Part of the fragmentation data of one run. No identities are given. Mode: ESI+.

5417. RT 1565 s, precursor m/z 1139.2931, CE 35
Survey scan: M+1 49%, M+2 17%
1121.5718 : 0.480; 1081.7543 : 1.000; 1081.1067 : 0.110; 1010.5059 : 0.074

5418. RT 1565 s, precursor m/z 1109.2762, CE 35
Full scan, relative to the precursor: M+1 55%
1095.9509 : 0.177; 1092.0525 : 0.244; 1051.4946 : 1.000; 1049.7178 : 0.119; 980.9099 : 0.298; 961.3674 : 0.046
883.4795 : 0.245; 876.6570 : 0.064; 866.8594 : 0.237; 810.5701 : 0.125; 762.2596 : 0.144; 577.3011 : 0.063
571.1458 : 0.152; 412.3503 : 0.193

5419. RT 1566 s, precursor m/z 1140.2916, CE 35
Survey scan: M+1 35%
1122.7251 : 0.270; 1121.6337 : 0.514; 1111.7245 : 0.071; 1082.5720 : 0.837; 1081.5798 : 1.000; 1054.4205 : 0.048
1053.3794 : 0.046; 1010.6427 : 0.106

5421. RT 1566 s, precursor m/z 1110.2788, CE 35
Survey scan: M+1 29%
1093.8265 : 0.127; 1092.8889 : 0.156; 1091.6829 : 0.577; 1052.5795 : 0.815; 1051.6311 : 1.000; 1029.0889 : 0.724
981.5754 : 0.111; 980.8689 : 0.221; 977.7701 : 0.192; 947.2716 : 0.211; 929.9742 : 0.183; 889.3994 : 0.147
814.4363 : 0.294; 584.5089 : 0.401

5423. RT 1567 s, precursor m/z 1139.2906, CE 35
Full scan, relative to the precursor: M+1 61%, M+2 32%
1121.7489 : 0.370; 1081.5588 : 1.000

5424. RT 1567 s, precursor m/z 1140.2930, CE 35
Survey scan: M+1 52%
1122.6021 : 0.303; 1121.5985 : 0.509; 1082.5834 : 0.768; 1081.5964 : 1.000; 1010.4341 : 0.089

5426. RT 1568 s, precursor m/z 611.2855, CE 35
579.3412 : 0.090; 578.2389 : 0.302; 450.3161 : 0.135; 449.2065 : 0.956; 448.2545 : 0.459; 437.1935 : 0.108
436.2718 : 0.080; 399.2512 : 0.175; 398.2354 : 1.000; 397.2388 : 0.424; 369.1896 : 0.096; 366.2554 : 0.119
365.1738 : 0.061; 195.1080 : 0.139

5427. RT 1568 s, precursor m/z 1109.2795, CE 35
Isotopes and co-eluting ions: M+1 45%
1091.5269 : 0.223; 1090.4602 : 0.063; 1081.8066 : 0.060; 1058.5239 : 0.126; 1052.0857 : 0.136; 1051.3970 : 1.000
1046.9983 : 0.082; 1004.0476 : 0.224; 927.9589 : 0.153; 849.5803 : 0.284; 778.3561 : 0.072; 526.9508 : 0.079
458.8438 : 0.061; 367.0796 : 0.076

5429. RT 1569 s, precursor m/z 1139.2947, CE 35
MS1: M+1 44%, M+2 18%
1121.6580 : 0.435; 1111.3064 : 0.072; 1109.6619 : 0.060; 1081.6870 : 1.000; 1053.7772 : 0.040; 914.4767 : 0.042

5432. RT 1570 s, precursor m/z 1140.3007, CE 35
1122.6317 : 0.223; 1121.5923 : 0.284; 1082.6553 : 0.609; 1081.5575 : 1.000

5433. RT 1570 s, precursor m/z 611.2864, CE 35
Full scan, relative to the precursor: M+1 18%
579.3509 : 0.078; 578.2443 : 0.303; 450.2059 : 0.158; 449.2177 : 1.000; 448.1766 : 0.414; 437.1756 : 0.115
436.3044 : 0.087; 399.2065 : 0.161; 398.2350 : 0.981; 397.2031 : 0.409; 369.1942 : 0.096; 366.2294 : 0.126
365.2139 : 0.074; 195.0689 : 0.128

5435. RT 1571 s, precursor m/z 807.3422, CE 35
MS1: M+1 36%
775.2886 : 0.175; 645.1064 : 1.000; 613.2051 : 0.292; 492.2611 : 0.251

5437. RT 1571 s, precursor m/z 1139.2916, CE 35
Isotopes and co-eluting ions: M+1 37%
1121.6008 : 0.356; 1081.5323 : 1.000

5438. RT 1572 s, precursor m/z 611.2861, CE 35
579.3527 : 0.093; 578.2530 : 0.338; 450.3270 : 0.233; 449.2205 : 1.000; 448.2186 : 0.444; 437.2333 : 0.142
436.1984 : 0.065; 399.2679 : 0.200; 398.2757 : 0.943; 397.2466 : 0.419; 369.1962 : 0.085; 366.2552 : 0.124
196.1603 : 0.069; 195.0670 : 0.121

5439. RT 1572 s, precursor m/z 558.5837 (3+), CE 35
707.0265 : 0.089; 547.2368 : 0.226; 546.5716 : 0.103; 543.6795 : 0.061; 537.4906 : 0.069; 509.3817 : 0.115
503.3720 : 0.216; 472.3852 : 0.121; 471.6979 : 1.000; 471.0304 : 0.090; 465.8557 : 0.168; 462.3475 : 0.927
456.8616 : 0.094; 456.1055 : 0.096

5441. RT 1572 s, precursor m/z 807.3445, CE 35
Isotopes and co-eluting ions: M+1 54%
775.0875 : 0.185; 645.0165 : 1.000; 613.1493 : 0.230; 492.1168 : 0.250

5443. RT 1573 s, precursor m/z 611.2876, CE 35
579.2624 : 0.118; 578.2403 : 0.319; 450.2256 : 0.267; 449.2388 : 1.000; 448.2465 : 0.467; 437.2008 : 0.145
436.2417 : 0.086; 399.2732 : 0.241; 398.2343 : 0.944; 397.2479 : 0.436; 369.2379 : 0.097; 368.1925 : 0.066
366.2211 : 0.111; 195.1708 : 0.119

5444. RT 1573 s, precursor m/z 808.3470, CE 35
791.2831 : 0.045; 790.3712 : 0.044; 780.4587 : 0.085; 776.2204 : 0.189; 775.4080 : 0.134; 680.1716 : 0.045
646.1006 : 1.000; 645.0507 : 0.618; 614.2551 : 0.305; 613.1530 : 0.193; 493.2164 : 0.208; 492.1964 : 0.162

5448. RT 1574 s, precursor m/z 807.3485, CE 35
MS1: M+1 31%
775.2344 : 0.212; 645.0706 : 1.000; 613.1790 : 0.224; 492.2150 : 0.261

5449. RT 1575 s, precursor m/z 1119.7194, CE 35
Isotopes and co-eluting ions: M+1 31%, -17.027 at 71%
1085.0742 : 0.385; 1082.9802 : 0.805; 1069.2096 : 1.000; 1040.9211 : 0.703; 994.1421 : 0.468; 991.5211 : 0.309
957.2842 : 0.612; 951.6871 : 0.758; 950.8762 : 0.352; 903.2772 : 0.334; 874.9932 : 0.365; 802.1376 : 0.364
646.2130 : 0.930; 626.1925 : 0.773

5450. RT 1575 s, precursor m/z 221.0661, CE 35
210.7897 : 0.042; 207.0245 : 0.054; 205.0545 : 0.184; 203.1329 : 0.367; 199.9932 : 0.256; 194.9748 : 0.099
193.0574 : 0.491; 177.0970 : 1.000; 174.9845 : 0.471; 164.9923 : 0.112; 151.1673 : 0.085; 131.1732 : 0.041

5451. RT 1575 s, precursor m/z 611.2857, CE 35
579.2958 : 0.100; 578.2839 : 0.342; 450.1982 : 0.195; 449.2144 : 0.997; 448.2277 : 0.467; 437.1293 : 0.143
436.1663 : 0.070; 399.2524 : 0.219; 398.2457 : 1.000; 397.2504 : 0.425; 369.1957 : 0.085; 366.2198 : 0.101
236.1053 : 0.063; 195.0793 : 0.144

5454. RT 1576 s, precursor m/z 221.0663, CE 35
211.8488 : 0.083; 211.0675 : 0.059; 204.8759 : 0.153; 203.1554 : 0.366; 200.2446 : 0.247; 194.9981 : 0.092
193.0239 : 0.719; 180.1339 : 0.063; 179.0037 : 0.114; 177.1586 : 1.000; 175.0875 : 0.452; 165.1459 : 0.070
123.1475 : 0.077; 109.1086 : 0.060

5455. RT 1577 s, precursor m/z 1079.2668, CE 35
980.8679 : 1.000; 963.1267 : 0.780; 951.3196 : 0.763; 919.2880 : 0.557; 916.5601 : 0.336; 838.7920 : 0.815
751.4421 : 0.147; 739.0598 : 0.149; 702.7170 : 0.114; 632.3781 : 0.393; 627.4657 : 0.511; 559.3195 : 0.872
507.7724 : 0.201

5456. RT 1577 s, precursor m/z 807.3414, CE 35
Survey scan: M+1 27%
788.9331 : 0.046; 775.2321 : 0.391; 684.2246 : 0.046; 645.1866 : 1.000; 613.2463 : 0.191; 492.1875 : 0.125
480.1463 : 0.043

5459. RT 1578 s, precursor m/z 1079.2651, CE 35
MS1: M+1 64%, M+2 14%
1060.8594 : 0.285; 1052.6489 : 1.000; 1049.3350 : 0.296; 1047.7562 : 0.235; 1047.1389 : 0.440; 1005.3569 : 0.369
994.4957 : 0.414; 885.0835 : 0.190; 855.1066 : 0.084; 747.3366 : 0.150; 609.2203 : 0.255; 539.4578 : 0.514
451.0921 : 0.196

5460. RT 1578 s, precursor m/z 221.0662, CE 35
211.2083 : 0.125; 208.9638 : 0.080; 205.0716 : 0.246; 203.1240 : 0.295; 200.0690 : 0.205; 195.0484 : 0.099
193.0550 : 0.641; 179.0554 : 0.123; 177.0930 : 1.000; 175.0843 : 0.613; 165.0912 : 0.147; 161.1590 : 0.099
149.9864 : 0.052; 149.1814 : 0.057

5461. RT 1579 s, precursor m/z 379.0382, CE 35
310.9635 : 1.000; 310.0013 : 0.332

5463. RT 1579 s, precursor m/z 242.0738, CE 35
234.9324 : 0.163; 233.0469 : 0.241; 230.0456 : 0.413; 221.1865 : 0.479; 214.1806 : 0.217; 206.1388 : 0.548
204.0553 : 0.617; 200.9848 : 1.000; 199.2265 : 0.172; 198.0990 : 0.835; 196.2253 : 0.260; 184.9606 : 0.192
157.1985 : 0.565; 131.1051 : 0.189

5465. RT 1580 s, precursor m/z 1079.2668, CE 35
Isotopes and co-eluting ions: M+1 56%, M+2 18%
1060.1793 : 0.896; 1046.5713 : 0.255; 973.3879 : 1.000; 963.7231 : 0.411; 948.3278 : 0.738; 857.3230 : 0.578
698.3136 : 0.696; 604.8868 : 0.826

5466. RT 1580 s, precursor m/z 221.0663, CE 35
211.0544 : 0.092; 206.8920 : 0.055; 204.9450 : 0.151; 203.1570 : 0.310; 200.1184 : 0.267; 194.8914 : 0.070
193.0214 : 0.757; 180.0879 : 0.048; 179.1629 : 0.074; 176.9741 : 1.000; 174.9876 : 0.563; 164.9312 : 0.126
161.1592 : 0.153; 95.1263 : 0.065

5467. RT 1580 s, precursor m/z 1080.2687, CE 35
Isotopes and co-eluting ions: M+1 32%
1080.2832 : 0.184; 1064.6841 : 0.146; 1052.9535 : 0.091; 1050.4708 : 0.246; 1048.2964 : 0.128; 990.8580 : 1.000
988.8937 : 0.254; 718.3946 : 0.358; 620.5352 : 0.069; 521.2546 : 0.257

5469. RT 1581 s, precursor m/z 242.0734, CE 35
238.1648 : 0.183; 224.2719 : 0.521; 214.2155 : 1.000; 210.0450 : 0.235; 205.8585 : 0.373; 205.0210 : 0.178
204.0704 : 0.442; 200.9931 : 0.414; 198.1964 : 0.342; 189.2278 : 0.255; 186.0729 : 0.167; 185.0813 : 0.340
168.0279 : 0.294; 157.0896 : 0.176

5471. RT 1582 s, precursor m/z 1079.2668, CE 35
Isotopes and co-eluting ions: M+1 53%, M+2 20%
1066.0295 : 0.184; 1062.2051 : 0.660; 1035.8397 : 0.344; 956.6660 : 0.320; 939.3199 : 0.679; 917.6593 : 0.538
740.8663 : 1.000; 654.4242 : 0.165; 437.3884 : 0.102

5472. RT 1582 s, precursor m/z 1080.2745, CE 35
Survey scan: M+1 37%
1062.4991 : 0.059; 1051.1842 : 1.000; 1048.6779 : 0.244; 1035.6782 : 0.243; 1032.8883 : 0.343; 964.5607 : 0.194
909.5182 : 0.055; 900.4116 : 0.064; 898.1523 : 0.293; 884.0225 : 0.203; 837.8065 : 0.223; 765.5891 : 0.163

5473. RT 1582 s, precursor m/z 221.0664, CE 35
211.0541 : 0.088; 208.7727 : 0.058; 204.9661 : 0.088; 203.1200 : 0.241; 200.1592 : 0.115; 195.0206 : 0.069
193.0423 : 0.475; 191.1047 : 0.058; 189.0246 : 0.056; 176.9665 : 1.000; 175.0748 : 0.427; 165.0503 : 0.117
151.0872 : 0.072; 131.0761 : 0.072

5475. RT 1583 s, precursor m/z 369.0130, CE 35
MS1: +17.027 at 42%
353.0324 : 0.476; 350.9323 : 0.199; 337.0154 : 0.056; 327.3533 : 0.057; 324.3851 : 0.062; 323.0153 : 0.050
215.0926 : 0.145; 197.0467 : 0.079; 154.9531 : 1.000

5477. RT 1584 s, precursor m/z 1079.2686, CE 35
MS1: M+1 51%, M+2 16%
1076.7236 : 1.000; 1061.7854 : 0.916; 1035.9921 : 0.237; 1005.5012 : 0.327; 965.1117 : 0.175; 964.2869 : 0.596
891.6439 : 0.458; 809.3252 : 0.196; 557.0048 : 0.201; 555.2146 : 0.371; 529.9642 : 0.704; 354.1018 : 0.314

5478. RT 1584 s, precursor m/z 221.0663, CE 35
215.9762 : 0.046; 211.9196 : 0.125; 211.1816 : 0.108; 209.2215 : 0.111; 205.9645 : 0.077; 205.0023 : 0.104
203.2044 : 0.412; 200.1595 : 0.098; 195.1308 : 0.128; 193.0792 : 0.710; 179.0446 : 0.051; 177.0419 : 1.000
175.0041 : 0.530; 165.0781 : 0.162

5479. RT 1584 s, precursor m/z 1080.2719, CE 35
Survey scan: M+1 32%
1061.8771 : 0.124; 1059.7308 : 0.649; 1034.9503 : 1.000; 1033.4126 : 0.213; 1032.1735 : 0.157; 949.6281 : 0.131
884.0105 : 0.092; 863.4562 : 0.179; 843.3047 : 0.584; 837.5935 : 0.628; 755.7303 : 0.211; 490.5962 : 0.270
325.2016 : 0.164

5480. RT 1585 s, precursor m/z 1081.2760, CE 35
1066.0884 : 0.371; 1058.7958 : 1.000; 1056.3872 : 0.819; 1045.4978 : 0.374; 1016.9460 : 0.280; 1006.3250 : 0.402
1000.1208 : 0.120; 918.6257 : 0.331; 879.8226 : 0.860; 878.3550 : 0.468; 783.6788 : 0.312; 725.8099 : 0.069
696.5782 : 0.794

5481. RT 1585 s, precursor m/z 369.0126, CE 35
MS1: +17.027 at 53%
352.9499 : 0.401; 351.0444 : 0.152; 336.9050 : 0.050; 327.2157 : 0.088; 323.2175 : 0.053; 215.0674 : 0.125
197.1056 : 0.074; 154.9417 : 1.000

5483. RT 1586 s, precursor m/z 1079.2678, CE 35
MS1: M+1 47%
1051.9144 : 0.459; 1050.6930 : 0.426; 1042.6595 : 0.134; 1032.3073 : 0.250; 1020.0741 : 1.000; 1015.8983 : 0.542
962.4048 : 0.595; 859.9219 : 0.203; 775.6436 : 0.135; 573.6814 : 0.512; 371.2121 : 0.647

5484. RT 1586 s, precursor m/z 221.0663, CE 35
208.9943 : 0.045; 205.0138 : 0.166; 203.1472 : 0.328; 200.0586 : 0.188; 193.0347 : 0.556; 180.0601 : 0.054
179.1334 : 0.063; 177.0031 : 1.000; 175.1228 : 0.528; 166.9461 : 0.042; 165.0685 : 0.165; 149.0092 : 0.141

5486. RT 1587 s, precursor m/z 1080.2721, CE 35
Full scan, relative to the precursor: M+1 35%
1051.5869 : 1.000; 1007.9105 : 0.464; 982.4611 : 0.228; 895.6298 : 0.563; 871.4625 : 0.426; 857.2983 : 0.167
768.1212 : 0.418; 530.1080 : 0.530; 508.2549 : 0.110

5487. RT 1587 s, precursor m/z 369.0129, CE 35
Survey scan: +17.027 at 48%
352.9740 : 0.428; 351.1336 : 0.154; 350.3379 : 0.053; 327.2668 : 0.064; 215.1425 : 0.098; 154.9221 : 1.000

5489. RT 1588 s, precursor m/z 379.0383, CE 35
310.9590 : 1.000; 309.9858 : 0.321

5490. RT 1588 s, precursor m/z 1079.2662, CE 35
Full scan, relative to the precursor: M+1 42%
1061.1860 : 1.000; 994.2166 : 0.242; 963.7756 : 0.472; 942.5767 : 0.505; 916.7799 : 0.893; 793.2595 : 0.516
757.9467 : 0.451; 740.1438 : 0.794; 381.4301 : 0.474

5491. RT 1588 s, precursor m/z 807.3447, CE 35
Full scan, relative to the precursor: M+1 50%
775.2336 : 1.000; 684.1602 : 0.093; 652.2010 : 0.054; 645.1397 : 0.352; 613.2173 : 0.397

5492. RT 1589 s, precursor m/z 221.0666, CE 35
211.0669 : 0.125; 208.8293 : 0.133; 205.0778 : 0.119; 203.1123 : 0.371; 200.1456 : 0.277; 195.1100 : 0.107
193.0191 : 0.721; 178.9862 : 0.209; 176.9932 : 1.000; 175.1081 : 0.778; 167.0295 : 0.056; 165.0448 : 0.143
153.1387 : 0.090; 149.0770 : 0.358

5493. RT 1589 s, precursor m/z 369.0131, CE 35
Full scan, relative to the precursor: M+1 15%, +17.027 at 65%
353.0540 : 0.357; 351.2145 : 0.106; 350.4041 : 0.068; 337.0658 : 0.046; 215.0791 : 0.064; 197.1922 : 0.090
155.0287 : 1.000

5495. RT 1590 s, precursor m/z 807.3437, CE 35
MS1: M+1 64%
775.2300 : 1.000; 684.2626 : 0.078; 652.2177 : 0.048; 645.1303 : 0.332; 613.1956 : 0.350

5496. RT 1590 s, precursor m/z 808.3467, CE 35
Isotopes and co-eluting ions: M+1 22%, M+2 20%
776.2404 : 0.417; 775.1946 : 1.000; 684.1670 : 0.068; 652.2260 : 0.052; 646.2646 : 0.062; 645.1391 : 0.246
614.2246 : 0.121; 613.1960 : 0.329

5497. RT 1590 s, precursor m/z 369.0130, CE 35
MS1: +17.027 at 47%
353.0369 : 0.115; 351.0655 : 0.095; 302.8732 : 0.044; 214.9716 : 0.098; 197.1095 : 0.070; 155.0197 : 1.000

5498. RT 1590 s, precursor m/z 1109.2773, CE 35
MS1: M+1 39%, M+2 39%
1094.8480 : 0.158; 1093.3141 : 0.101; 1091.5424 : 0.364; 1081.5449 : 0.107; 1052.1821 : 0.241; 1051.5256 : 1.000
1050.2970 : 0.130; 1032.8843 : 0.094; 1030.2404 : 0.165; 1028.6698 : 0.214; 987.2555 : 0.176; 943.4893 : 0.160
940.6560 : 0.251; 660.0192 : 0.083

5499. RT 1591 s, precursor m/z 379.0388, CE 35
310.9653 : 1.000; 310.0269 : 0.444

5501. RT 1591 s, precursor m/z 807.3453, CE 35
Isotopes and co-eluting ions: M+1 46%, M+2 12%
775.2487 : 1.000; 684.2736 : 0.062; 645.3199 : 0.181; 613.3259 : 0.304; 612.6168 : 0.041

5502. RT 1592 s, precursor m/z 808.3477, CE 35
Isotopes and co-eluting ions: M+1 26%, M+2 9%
776.2367 : 0.360; 775.2056 : 1.000; 684.1631 : 0.065; 652.2163 : 0.046; 646.3170 : 0.046; 645.1856 : 0.187
614.3250 : 0.089; 613.2051 : 0.294

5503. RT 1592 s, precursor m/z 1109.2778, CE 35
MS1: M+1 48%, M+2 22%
1091.8450 : 0.056; 1081.4851 : 0.061; 1080.7651 : 0.156; 1077.5967 : 0.042; 1051.6073 : 1.000; 1047.2631 : 0.113
999.1508 : 0.079; 994.5852 : 0.052; 968.5543 : 0.184; 952.9811 : 0.115; 947.1218 : 0.056; 915.6425 : 0.094

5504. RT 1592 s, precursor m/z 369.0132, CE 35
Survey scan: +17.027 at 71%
353.0511 : 0.183; 350.8653 : 0.062; 215.0445 : 0.069; 197.1075 : 0.070; 155.0065 : 1.000

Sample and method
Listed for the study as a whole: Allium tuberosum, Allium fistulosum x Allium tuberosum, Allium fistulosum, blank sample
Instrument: LTQ-FT (Thermo Fisher Scientific)
Sample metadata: organism: Allium fistulosum; tissue: leaf; cultivar: Nissatonegi
Study: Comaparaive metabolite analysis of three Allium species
